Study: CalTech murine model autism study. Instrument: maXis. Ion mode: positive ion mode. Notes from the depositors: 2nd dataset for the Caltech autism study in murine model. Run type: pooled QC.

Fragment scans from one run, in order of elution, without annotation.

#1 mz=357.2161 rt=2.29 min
357.2141 1000, 250.1516 403, 145.0491 212, 143.0945 164, 123.1174 153, 202.1097 149, 297.2923 147, 216.1243 140, 355.2511 133, 324.2207 109, 102.0898 72, 279.9582 70, 184.1339 66, 300.9344 66, 303.1566 66, 291.0330 63, 176.0825 59, 243.0024 59, 151.1109 55, 217.1268 55, 230.1290 55, 251.0804 53

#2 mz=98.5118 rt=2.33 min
87.0035 1000, 96.0083 455, 85.9982 131, 92.9534 131

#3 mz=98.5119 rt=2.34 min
87.0036 1000, 96.0086 456, 90.9445 160, 86.0101 156, 91.0312 137, 95.0096 114

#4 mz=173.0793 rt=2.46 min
173.0789 1000, 150.0149 502, 131.9298 296, 132.0023 233, 134.0136 87, 106.0233 51

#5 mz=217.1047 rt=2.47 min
217.1060 1000, 176.0485 56, 172.0793 55, 113.0566 45, 167.0204 45, 198.1267 42, 171.9517 40, 171.9334 38, 177.8665 35, 177.0102 32, 143.9957 30, 174.9522 30, 178.9983 27, 198.1505 27, 128.9834 26, 91.0562 25, 195.0132 25, 188.1078 17

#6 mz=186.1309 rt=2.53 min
163.1131 1000, 186.1332 560, 181.1236 324, 125.0332 181, 145.1021 140, 107.0540 130, 141.9857 130, 172.9903 126, 162.1066 123, 143.9939 119, 143.9670 109, 140.9980 106, 145.0852 102, 84.9600 99, 179.1111 96, 81.0600 89, 181.9541 89, 93.0375 78, 146.9586 78, 164.9911 78, 169.0460 78, 177.0232 78

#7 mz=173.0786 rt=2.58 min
173.0795 1000, 150.0132 602, 161.0840 523, 149.9395 222, 131.9728 171, 84.0799 167, 126.0309 157, 136.0717 157, 131.9332 130, 132.0014 130, 149.9770 125, 150.9679 120, 155.9843 111, 75.9481 102, 147.0665 97, 122.0179 93, 90.9019 60, 159.0139 56, 158.9966 51

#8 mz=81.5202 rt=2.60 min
79.0191 1000, 76.5148 736

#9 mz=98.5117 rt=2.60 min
96.0101 1000, 87.0037 925, 77.9986 340, 95.0175 330, 86.0064 255, 88.9523 223

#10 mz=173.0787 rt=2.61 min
173.0786 1000, 150.0129 322, 145.0741 204, 131.9274 152, 84.9582 112, 90.0472 96, 149.9420 89, 140.0192 78, 167.9546 74, 106.9904 72, 125.9842 67, 132.8889 65, 133.9769 65, 141.0701 65, 149.9585 63, 132.0051 60, 122.0184 54, 127.9801 54, 154.9520 54, 131.9504 49, 114.9203 45, 132.9538 45

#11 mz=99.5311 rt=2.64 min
78.0024 1000, 97.0066 949, 95.9979 897, 79.0187 795, 87.0029 692, 88.0231 641, 96.1201 359

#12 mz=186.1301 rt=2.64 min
163.1155 1000, 186.1299 389, 127.0944 167, 143.9559 160, 181.1248 138, 181.9495 134, 102.9719 131, 145.1035 95, 147.0010 95, 158.0066 84, 116.9287 79, 164.0459 76, 88.9372 69, 79.0562 64, 163.0776 64, 84.9584 55, 121.0647 53, 146.0204 53, 182.1303 53, 148.0193 50, 163.9467 50, 169.0873 45
